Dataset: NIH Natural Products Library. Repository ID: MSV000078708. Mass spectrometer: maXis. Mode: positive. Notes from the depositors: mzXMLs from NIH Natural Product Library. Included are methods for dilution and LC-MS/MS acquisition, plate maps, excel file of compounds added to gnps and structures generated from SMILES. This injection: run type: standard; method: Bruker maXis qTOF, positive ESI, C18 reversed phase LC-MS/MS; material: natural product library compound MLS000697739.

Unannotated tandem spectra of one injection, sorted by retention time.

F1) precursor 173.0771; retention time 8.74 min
118.0629 35
130.0681 38
131.0665 33
142.0538 43
146.0982 49
154.0609 45
155.0629 36
157.0943 48
159.0921 47
160.0996 100
161.0984 38

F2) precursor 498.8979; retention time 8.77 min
109.9528 28
132.0347 43
158.9644 100
172.1130 37
200.0324 29
226.9525 36
233.1054 35
345.2128 28
386.3209 33
429.1922 30
437.1703 33
496.2791 34
496.3128 38
497.3181 38

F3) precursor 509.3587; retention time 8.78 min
122.1001 74
135.0061 70
148.0780 65
149.1310 53
186.0888 49
239.0564 52
240.2642 49
283.2644 48
379.8741 81
420.0226 54
488.2912 65
506.3330 49
507.3176 100
509.3543 58

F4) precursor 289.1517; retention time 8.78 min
158.1192 90
163.1261 79
177.0225 77
244.1173 90
259.1277 100
260.1507 90
273.1432 75

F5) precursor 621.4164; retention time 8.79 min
111.0828 19
158.9673 36
197.9886 24
340.3607 39
350.7971 23
373.1852 20
427.1992 24
602.3026 19
619.2669 19
619.3085 20
619.3816 29
619.4266 24
619.5070 19
621.4213 100

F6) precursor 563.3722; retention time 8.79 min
97.1038 25
158.9645 80
173.0491 20
177.1099 21
197.1158 23
226.9500 28
251.0443 22
276.8661 23
281.2114 21
309.1158 25
473.4267 24
560.3665 22
560.4269 23
561.4085 100

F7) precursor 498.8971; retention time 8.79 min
146.0000 35
158.9655 100
184.8988 25
226.9567 32
227.9533 32
245.1757 40
343.1933 30
345.2139 25
409.2547 28
457.3351 28
461.2507 35
486.8893 29
496.8428 27
497.2466 27

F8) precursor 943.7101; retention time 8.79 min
158.9648 78
226.9499 49
265.9668 28
282.7755 24
397.8283 24
430.9178 28
692.8289 26
719.4666 43
831.6051 29
832.5884 33
940.6920 30
941.6794 24
941.7877 32
943.7212 100

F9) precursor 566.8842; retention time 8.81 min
158.9638 100
163.0417 47
163.1154 42
191.1394 42
215.1269 39
226.9539 70
310.3022 39
311.3057 42
320.8628 42
501.4656 47
533.3190 41
563.3845 68
564.3766 68
565.3733 61

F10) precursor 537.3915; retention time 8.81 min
129.9882 67
130.0068 22
158.1212 19
160.9619 19
176.9716 22
184.8901 19
203.0268 20
226.9530 21
281.0370 21
285.3441 19
451.2632 24
469.3589 29
524.2573 25
537.3887 100

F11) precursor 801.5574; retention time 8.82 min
106.9493 53
134.9987 51
158.9607 96
213.1551 57
223.0987 57
226.9562 100
244.9413 54
272.1465 51
389.1612 58
401.9423 77
507.1239 58
598.4188 60
734.5604 52
735.4831 51

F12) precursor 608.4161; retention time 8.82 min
120.0651 9
129.9875 24
174.1289 9
185.8412 9
191.1806 11
283.2627 19
289.0982 11
302.0486 9
310.2998 16
316.0694 12
495.3693 9
606.4259 14
606.8859 13
608.4218 100

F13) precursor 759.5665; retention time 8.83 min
172.0994 14
175.0783 13
226.9529 14
265.9616 27
270.9836 18
401.3000 13
423.2076 14
480.4009 15
535.3251 13
619.8691 17
647.4495 23
648.4564 21
757.5400 74
759.5738 100

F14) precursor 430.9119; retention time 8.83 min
96.0919 23
116.0559 25
158.9617 66
184.8874 28
191.0210 17
226.9500 26
243.0758 31
311.3035 100
312.2987 77
373.2108 22
375.4635 26
388.2900 21
411.3173 19
429.3214 24

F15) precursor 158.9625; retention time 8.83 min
103.9613 25
115.0567 29
131.0505 23
133.0815 32
143.0756 34
144.0844 90
145.0744 100
146.0763 45

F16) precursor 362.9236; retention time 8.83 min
103.9552 50
123.0869 41
123.1465 8
150.9931 39
158.9636 100
226.9620 18
271.1132 35
305.1559 28
318.2796 29
333.1312 21
345.1453 38
349.1576 32
352.1765 21

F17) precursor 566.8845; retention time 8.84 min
129.9886 73
139.0688 49
150.0335 51
158.9632 85
226.9514 100
272.1464 44
393.2078 42
400.2680 43
417.2723 53
428.2309 49
559.2648 57
563.3834 49
564.3742 90
565.3674 60

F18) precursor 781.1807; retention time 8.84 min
122.0974 66
226.9500 46
243.9423 24
362.0415 29
372.1696 27
429.2817 23
439.1533 24
452.3080 30
608.4264 27
758.5026 24
777.5901 26
778.5699 42
779.4825 23
781.1893 100

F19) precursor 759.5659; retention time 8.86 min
112.8810 19
156.9820 18
158.9640 30
226.9520 46
265.9621 23
299.0605 18
418.9896 20
535.3239 28
608.4704 19
647.4402 19
725.4668 18
757.4576 31
757.5394 81
759.5655 100

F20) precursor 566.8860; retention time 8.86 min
122.9279 39
158.9638 100
161.0906 36
184.8819 35
226.8627 37
226.9511 85
254.1274 45
284.3362 35
296.9921 35
413.2003 38
479.3021 44
563.3711 59
564.3726 87
565.3789 48

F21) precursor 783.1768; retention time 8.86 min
107.9643 45
122.0971 57
124.0869 46
185.0551 43
201.1339 42
226.9536 56
243.9454 42
371.1472 57
388.9647 42
488.9977 43
781.1802 77
781.4921 57
781.5275 70
783.1852 100

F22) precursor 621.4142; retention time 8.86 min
107.9643 17
132.9874 17
195.8512 17
226.9572 22
228.8970 16
240.9610 21
273.1816 20
285.8821 18
311.2969 22
333.0739 24
561.3752 19
618.4578 27
619.4338 33
621.4108 100

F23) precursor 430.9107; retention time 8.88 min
111.0804 31
158.9676 68
226.9473 33
236.8637 35
269.8565 24
311.2948 100
312.3025 34
332.1660 23
342.1498 23
386.1560 26
428.3252 24
428.9607 27
429.2163 24
429.3151 32

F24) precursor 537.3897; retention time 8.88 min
107.9682 33
130.1318 38
152.0418 34
158.9709 37
198.9611 56
200.0940 31
267.1757 31
272.2912 33
371.2261 27
385.1728 36
387.2049 34
406.2275 29
535.3254 28
537.3927 100

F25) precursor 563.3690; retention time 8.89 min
153.0571 31
156.9573 31
158.0288 28
175.9618 33
184.8903 29
281.2875 50
370.2297 26
388.2356 31
465.8647 26
543.3771 26
560.5182 49
561.2347 31
561.3939 100
561.5270 26

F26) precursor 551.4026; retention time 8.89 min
96.8762 39
174.1370 52
229.2257 54
252.8919 37
298.3484 38
299.3570 49
311.2954 43
329.2488 39
371.2045 40
414.2130 42
490.4034 43
501.2967 36
549.3603 41
551.4059 100

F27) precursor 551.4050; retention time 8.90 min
296.3351 100
303.1185 47
332.1839 45
338.2840 59
348.1581 53
369.2067 44
385.1903 59
398.8519 46
399.1819 56
426.0222 42
481.2717 43
516.3038 42
532.0788 42
549.3920 43

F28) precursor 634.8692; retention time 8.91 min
123.9363 25
129.9940 23
158.9677 55
178.0562 23
226.8811 22
226.9499 100
240.9556 37
311.2979 51
324.3912 24
378.1177 25
530.3770 27
632.3292 23
632.4178 28
633.3349 25

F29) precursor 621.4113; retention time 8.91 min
129.9887 25
237.0943 26
271.0817 30
315.0615 62
316.0626 29
317.0590 54
333.0688 80
335.0676 64
523.2345 62
577.3264 30
618.1412 26
619.4126 25
619.4346 34
621.4135 100

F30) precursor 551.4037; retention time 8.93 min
108.0843 62
132.9851 50
145.9682 56
288.3000 54
299.3583 59
302.1212 47
333.0838 53
349.2207 60
363.1936 59
469.1086 71
478.2787 62
504.2457 81
549.3401 53
549.3778 100
